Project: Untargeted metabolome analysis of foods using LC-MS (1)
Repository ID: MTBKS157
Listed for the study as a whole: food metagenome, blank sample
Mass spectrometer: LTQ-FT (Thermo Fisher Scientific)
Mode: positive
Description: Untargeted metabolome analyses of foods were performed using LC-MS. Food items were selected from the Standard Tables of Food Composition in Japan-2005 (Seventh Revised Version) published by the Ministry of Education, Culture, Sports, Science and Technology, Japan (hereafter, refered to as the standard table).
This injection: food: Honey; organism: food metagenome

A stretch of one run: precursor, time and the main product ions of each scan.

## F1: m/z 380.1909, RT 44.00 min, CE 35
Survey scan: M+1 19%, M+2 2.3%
low (0-5%): 200.841. high (20-100%): 345.122.

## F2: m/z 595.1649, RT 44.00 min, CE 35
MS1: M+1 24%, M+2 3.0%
low (0-5%): 271.271. mid (5-20%): 433.150, 525.390, 577.198. high (20-100%): 287.122, 449.038.

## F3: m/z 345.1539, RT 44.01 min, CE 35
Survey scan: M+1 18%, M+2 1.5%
low (0-5%): 203.053, 215.991, 242.042, 246.296, 264.023, 279.936. mid (5-20%): 126.960, 144.986, 165.103, 166.180, 279.268. high (20-100%): 182.963, 184.019, 200.920, 201.955, 292.049, 310.097, 328.154.

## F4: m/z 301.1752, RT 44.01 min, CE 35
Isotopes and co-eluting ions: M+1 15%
low (0-5%): 238.063. mid (5-20%): 119.923, 134.092, 136.066, 163.986, 166.182, 182.158, 184.165, 237.154, 255.103, 265.157, 266.235. high (20-100%): 199.948, 283.125, 284.233.

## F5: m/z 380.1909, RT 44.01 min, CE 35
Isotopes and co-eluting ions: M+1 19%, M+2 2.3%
mid (5-20%): 363.657. high (20-100%): 291.231, 346.122.

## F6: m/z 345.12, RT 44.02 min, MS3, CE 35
low (0-5%): 145.122, 245.216, 278.684. mid (5-20%): 136.988, 154.996, 165.005, 291.006. high (20-100%): 127.038, 183.027, 200.998, 309.113, 327.043.

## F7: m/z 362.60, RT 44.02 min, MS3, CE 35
high (20-100%): 194.166, 278.180, 302.427, 333.790, 344.025, 345.186.

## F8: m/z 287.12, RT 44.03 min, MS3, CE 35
mid (5-20%): 165.155, 231.178. high (20-100%): 110.996, 152.908, 241.065, 258.074.

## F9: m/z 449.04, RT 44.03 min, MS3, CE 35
mid (5-20%): 329.462, 365.381. high (20-100%): 287.178, 383.075, 413.345, 431.160.

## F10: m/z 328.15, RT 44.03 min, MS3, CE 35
low (0-5%): 108.934, 127.895, 281.116. mid (5-20%): 120.168, 136.930, 148.147, 156.284, 165.861, 224.327, 228.336, 236.227, 239.503, 245.921, 264.328, 282.411, 300.107. high (20-100%): 137.989, 165.052, 183.032, 183.931, 292.050, 310.237.

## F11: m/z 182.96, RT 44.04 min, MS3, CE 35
mid (5-20%): 146.548. high (20-100%): 137.002, 139.105, 165.079.

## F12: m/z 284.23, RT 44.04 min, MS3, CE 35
low (0-5%): 148.906, 220.277, 248.323. mid (5-20%): 238.204. high (20-100%): 266.214.

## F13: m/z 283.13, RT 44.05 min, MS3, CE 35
low (0-5%): 91.069, 119.128, 134.033, 220.321, 255.402. mid (5-20%): 136.172, 164.019, 199.965. high (20-100%): 237.150, 265.183.

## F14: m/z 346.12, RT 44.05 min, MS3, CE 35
mid (5-20%): 137.043, 144.981, 165.934, 201.148, 201.834, 280.124, 309.895, 327.026. high (20-100%): 155.658, 183.018, 184.040, 264.166, 279.403, 292.021, 328.293.

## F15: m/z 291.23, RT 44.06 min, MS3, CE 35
low (0-5%): 227.978, 273.173. mid (5-20%): 219.019, 261.051. high (20-100%): 282.210.

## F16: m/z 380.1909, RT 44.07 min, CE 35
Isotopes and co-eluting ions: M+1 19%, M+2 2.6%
low (0-5%): 200.973. mid (5-20%): 362.887. high (20-100%): 345.074.

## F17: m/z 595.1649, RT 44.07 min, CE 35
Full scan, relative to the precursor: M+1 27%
low (0-5%): 576.684. mid (5-20%): 271.081. high (20-100%): 287.126, 449.002.

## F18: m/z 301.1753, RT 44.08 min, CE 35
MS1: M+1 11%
low (0-5%): 119.037, 120.029, 136.063. mid (5-20%): 134.054, 164.103, 166.138, 182.181, 184.073, 237.188, 255.083, 265.185, 266.279. high (20-100%): 200.050, 283.157, 284.238.

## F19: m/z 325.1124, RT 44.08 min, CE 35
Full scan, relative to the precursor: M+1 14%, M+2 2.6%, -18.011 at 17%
low (0-5%): 144.891, 212.084, 246.898. mid (5-20%): 162.801, 253.078, 259.098, 271.044, 307.218. high (20-100%): 268.158, 269.260, 288.779.

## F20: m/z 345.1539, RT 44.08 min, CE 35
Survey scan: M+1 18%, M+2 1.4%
low (0-5%): 137.150, 236.272, 256.223, 265.221, 286.198, 302.275. mid (5-20%): 126.964, 128.030, 165.054, 166.039, 246.247, 279.818. high (20-100%): 183.110, 184.045, 200.886, 202.023, 292.013, 310.111, 328.179.

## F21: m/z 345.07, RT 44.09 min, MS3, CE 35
low (0-5%): 309.434. mid (5-20%): 127.007, 145.061, 154.519, 245.048, 261.010, 263.126, 278.804, 308.709. high (20-100%): 165.073, 183.001, 200.933, 291.089, 327.267.

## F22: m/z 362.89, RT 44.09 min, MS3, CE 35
high (20-100%): 207.257, 334.524.

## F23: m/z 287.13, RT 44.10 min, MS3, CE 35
mid (5-20%): 188.993. high (20-100%): 121.050, 132.867, 164.913, 184.986, 203.113, 213.113, 241.063, 258.302, 259.028, 269.207.

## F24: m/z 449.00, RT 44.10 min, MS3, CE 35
low (0-5%): 353.769. mid (5-20%): 300.643, 382.989. high (20-100%): 287.140, 413.067, 431.176.

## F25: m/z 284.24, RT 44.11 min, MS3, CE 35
low (0-5%): 149.104, 201.887. mid (5-20%): 220.126, 238.102, 240.242, 248.137. high (20-100%): 266.238.

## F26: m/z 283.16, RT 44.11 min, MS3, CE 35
low (0-5%): 101.885, 147.135, 176.180, 191.140, 202.181. mid (5-20%): 120.052, 134.302, 136.095, 181.150. high (20-100%): 163.956, 200.097, 237.168, 265.182.

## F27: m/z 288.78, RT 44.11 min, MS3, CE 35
high (20-100%): 185.032, 253.368, 271.104.

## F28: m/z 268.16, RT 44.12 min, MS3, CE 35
mid (5-20%): 183.866, 239.972, 252.149. high (20-100%): 212.068.

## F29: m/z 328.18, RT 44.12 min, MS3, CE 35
mid (5-20%): 108.956, 118.962, 120.074, 139.991, 183.036, 246.385, 282.309, 309.301. high (20-100%): 137.991, 164.931, 166.195, 184.257, 292.255, 310.223.

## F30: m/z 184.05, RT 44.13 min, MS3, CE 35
mid (5-20%): 122.046, 123.165. high (20-100%): 166.052.

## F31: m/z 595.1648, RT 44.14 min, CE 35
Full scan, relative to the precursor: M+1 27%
low (0-5%): 423.198, 432.311, 476.503, 548.415, 576.291. mid (5-20%): 353.365, 433.092, 472.114, 541.289, 559.561, 577.203. high (20-100%): 271.127, 287.166, 449.029.

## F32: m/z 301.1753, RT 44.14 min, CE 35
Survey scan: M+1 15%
low (0-5%): 120.014, 136.092. mid (5-20%): 134.013, 164.153, 165.997, 182.071, 184.113, 237.189, 255.020, 265.082, 266.180. high (20-100%): 200.056, 283.153, 284.250.

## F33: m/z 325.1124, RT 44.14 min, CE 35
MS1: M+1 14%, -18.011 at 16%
low (0-5%): 212.205. mid (5-20%): 252.924, 259.136, 288.304, 307.197. high (20-100%): 268.205, 269.200, 271.049, 288.932.

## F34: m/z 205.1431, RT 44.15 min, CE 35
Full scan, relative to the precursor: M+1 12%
mid (5-20%): 169.041. high (20-100%): 186.943.

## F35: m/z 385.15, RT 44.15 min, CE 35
low (0-5%): 276.956, 368.375. mid (5-20%): 295.136, 349.116. high (20-100%): 223.108, 325.201, 367.166.

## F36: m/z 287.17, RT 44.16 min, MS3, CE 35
high (20-100%): 199.211, 201.142, 230.977, 241.060, 258.470.

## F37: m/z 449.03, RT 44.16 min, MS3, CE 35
low (0-5%): 331.099. mid (5-20%): 344.379, 353.316, 383.121. high (20-100%): 287.223, 431.242.

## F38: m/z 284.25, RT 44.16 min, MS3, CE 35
low (0-5%): 118.440, 143.993, 148.953, 194.211, 219.597, 236.150. high (20-100%): 266.200.

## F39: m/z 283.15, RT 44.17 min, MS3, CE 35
low (0-5%): 166.197, 229.202, 254.756. mid (5-20%): 101.864, 108.319, 133.997, 136.153, 164.018, 196.173, 200.068, 207.136, 211.315, 266.156. high (20-100%): 237.073, 265.140.

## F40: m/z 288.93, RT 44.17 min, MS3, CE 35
high (20-100%): 153.159, 196.376, 207.256, 213.101.
